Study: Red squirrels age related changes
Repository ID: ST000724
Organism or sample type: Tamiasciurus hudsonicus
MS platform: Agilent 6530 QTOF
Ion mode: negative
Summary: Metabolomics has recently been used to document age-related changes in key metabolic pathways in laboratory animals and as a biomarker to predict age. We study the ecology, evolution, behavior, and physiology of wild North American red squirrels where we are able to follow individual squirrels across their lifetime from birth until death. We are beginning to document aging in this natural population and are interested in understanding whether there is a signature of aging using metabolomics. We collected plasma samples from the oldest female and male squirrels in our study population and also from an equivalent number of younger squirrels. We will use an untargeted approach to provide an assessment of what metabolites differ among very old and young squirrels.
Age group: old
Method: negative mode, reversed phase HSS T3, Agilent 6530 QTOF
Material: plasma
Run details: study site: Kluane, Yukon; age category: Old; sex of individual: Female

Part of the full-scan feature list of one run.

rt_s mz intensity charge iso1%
13 146.939 1.4e3 - -
18 235.925 1.4e3 - -
30 146.937 2.2e3 - -
30 148.949 2.1e3 - -
31 158.978 6.1e3 - -
31 159.980 1.3e3 - -
31 170.869 1.3e3 - -
31 102.957 6.9e3 - -
31 226.966 3.2e3 - -
31 242.943 2.8e3 - -
31 170.944 2.3e3 - -
31 310.930 2.2e3 - -
31 145.097 2.1e3 - -
31 216.935 1.3e3 - -
32 362.940 5.0e3 - -
32 294.952 2.8e3 - -
32 514.894 2.6e3 - -
32 199.070 2.5e3 - -
32 394.890 2.5e3 - -
32 378.917 2.4e3 - -
32 430.929 2.1e3 - -
32 498.915 1.7e3 - -
32 566.905 1.5e3 - -
32 326.902 1.4e3 - -
32 621.010 4.0e3 - -
32 688.998 3.8e3 - -
32 756.984 3.0e3 - -
32 553.022 3.0e3 - -
32 485.036 3.0e3 - -
32 417.047 3.0e3 - -
32 606.994 2.9e3 - -
32 742.966 2.7e3 - -
32 349.061 2.7e3 - -
32 471.018 2.3e3 - -
32 494.910 1.9e3 - -
32 582.881 1.8e3 - -
32 335.045 1.8e3 - -
32 650.867 1.7e3 - -
33 997.325 6.6e3 - -
34 128.960 1.9e3 - -
35 358.842 5.4e3 - -
35 538.750 5.1e3 - -
35 484.788 5.1e3 - -
35 416.802 4.3e3 - -
35 412.807 6.8e3 - -
35 530.720 6.1e3 - -
35 348.814 6.0e3 - -
35 162.912 5.6e3 - -
35 222.868 5.4e3 - -
35 532.719 4.9e3 - -
36 222.050 6.8e3 - -
37 906.501 3.7e3 - -
37 110.861 2.2e3 - -
37 121.903 1.3e3 - -
38 444.674 7.1e3 - -
38 382.720 3.4e3 - -
38 214.836 3.1e3 - -
39 129.019 5.6e3 - -
39 103.004 2.3e3 - -
39 459.821 1.6e3 - -
39 225.984 1.5e3 - -
39 78.919 1.4e3 - -
39 226.063 1.3e3 - -
39 254.033 1.3e3 - -
39 108.864 2.4e3 - -
40 159.033 1.7e3 - -
40 185.022 7.2e3 - -
40 88.041 4.1e3 - -
40 281.955 3.2e3 - -
40 250.947 3.0e3 - -
40 158.041 2.7e3 - -
40 339.914 2.0e3 - -
40 247.976 1.9e3 - -
40 75.009 1.8e3 - -
40 143.035 1.5e3 - -
41 173.092 7.1e3 - -
41 161.009 6.9e3 - -
41 162.977 6.7e3 - -
41 214.065 5.4e3 - -
41 160.062 5.4e3 - -
41 161.043 4.6e3 - -
41 293.057 4.3e3 - -
41 260.985 4.2e3 - -
41 177.040 3.8e3 - -
41 345.998 3.7e3 - -
41 288.038 3.6e3 - -
41 155.010 3.4e3 - -
41 269.056 3.4e3 - -
41 131.046 3.3e3 - -
41 539.138 3.2e3 - -
41 178.056 3.2e3 - -
41 403.957 3.2e3 - -
41 283.067 3.1e3 - -
41 164.835 2.6e3 - -
41 187.106 2.4e3 - -
41 252.945 2.2e3 - -
41 99.009 2.2e3 - -
41 117.020 2.1e3 - -
41 461.915 2.1e3 - -
41 347.079 2.1e3 - -
41 459.916 2.0e3 - -
41 71.015 2.0e3 - -
41 552.959 1.9e3 - -
41 420.129 1.9e3 - -
41 300.042 1.5e3 - -
41 405.956 1.3e3 - -
41 519.873 1.2e3 - -
41 88.986 1.2e3 - -
41 324.093 5.5e3 - -
41 126.020 4.0e3 - -
41 212.954 3.6e3 - -
41 326.111 3.3e3 - -
41 258.984 3.0e3 - -
41 193.815 2.7e3 - -
41 273.072 2.6e3 - -
41 270.913 2.4e3 - -
41 114.022 1.9e3 - -
41 201.989 1.9e3 - -
41 412.001 1.8e3 - -
41 110.976 1.5e3 - -
41 249.005 1.5e3 - -
41 328.869 1.4e3 - -
42 201.801 5.7e3 - -
42 84.010 5.2e3 - -
42 404.106 1.7e3 - -
42 330.869 1.4e3 - -
42 388.102 2.0e3 - -
43 140.995 7.0e3 - -
43 116.031 6.9e3 - -
43 146.964 5.9e3 - -
43 267.072 5.4e3 - -
43 116.070 5.1e3 - -
43 202.924 4.4e3 - -
43 188.057 3.8e3 - -
43 400.828 2.6e3 - -
43 142.993 2.0e3 - -
43 262.883 2.0e3 - -
43 316.089 1.8e3 - -
43 57.035 1.6e3 - -
43 122.984 1.6e3 - -
43 284.911 5.4e3 - -
43 340.872 4.5e3 - -
43 313.019 4.2e3 - -
43 342.870 4.2e3 - -
43 335.000 3.2e3 - -
43 204.923 2.6e3 - -
43 301.020 2.5e3 - -
43 262.880 2.1e3 - -
43 398.832 2.1e3 - -
43 260.888 2.0e3 - -
43 458.786 1.6e3 - -
43 126.905 1.4e3 - -
43 456.788 1.3e3 - -
43 128.036 1.3e3 - -
44 158.045 3.5e3 - -
44 286.935 2.1e3 - -
44 982.990 1.9e3 - -
44 343.030 1.9e3 - -
44 308.924 1.6e3 - -
44 177.036 1.6e3 - -
44 113.023 1.5e3 - -
44 402.116 1.5e3 - -
44 338.107 1.4e3 - -
44 386.992 1.4e3 - -
44 232.984 5.4e3 - -
44 174.039 5.0e3 - -
44 312.928 2.3e3 - -
45 234.979 2.0e3 - -
45 314.921 1.2e3 - -
45 250.951 1.6e3 - -
45 209.028 1.6e3 - -
45 294.815 1.5e3 - -
45 255.982 1.4e3 - -
45 203.997 1.4e3 - -
45 320.840 1.2e3 - -
46 154.917 6.3e3 - -
46 234.859 3.1e3 - -
46 156.915 2.3e3 - -
46 236.856 1.9e3 - -
46 214.874 1.5e3 - -
46 260.022 2.1e3 - -
46 176.899 2.0e3 - -
46 292.819 1.3e3 - -
47 205.839 2.5e3 - -
48 147.029 5.4e3 - -
48 102.957 2.2e3 - -
48 174.035 1.3e3 - -
48 164.947 5.0e3 - -
48 207.836 2.0e3 - -
48 206.002 1.8e3 - -
48 260.881 1.6e3 - -
49 206.958 3.7e3 - -
49 264.912 1.4e3 - -
49 148.043 6.2e3 - -
49 154.997 3.9e3 - -
49 252.963 3.5e3 - -
49 216.908 2.4e3 - -
49 197.010 1.6e3 - -
50 157.015 7.2e3 - -
50 199.021 6.8e3 - -
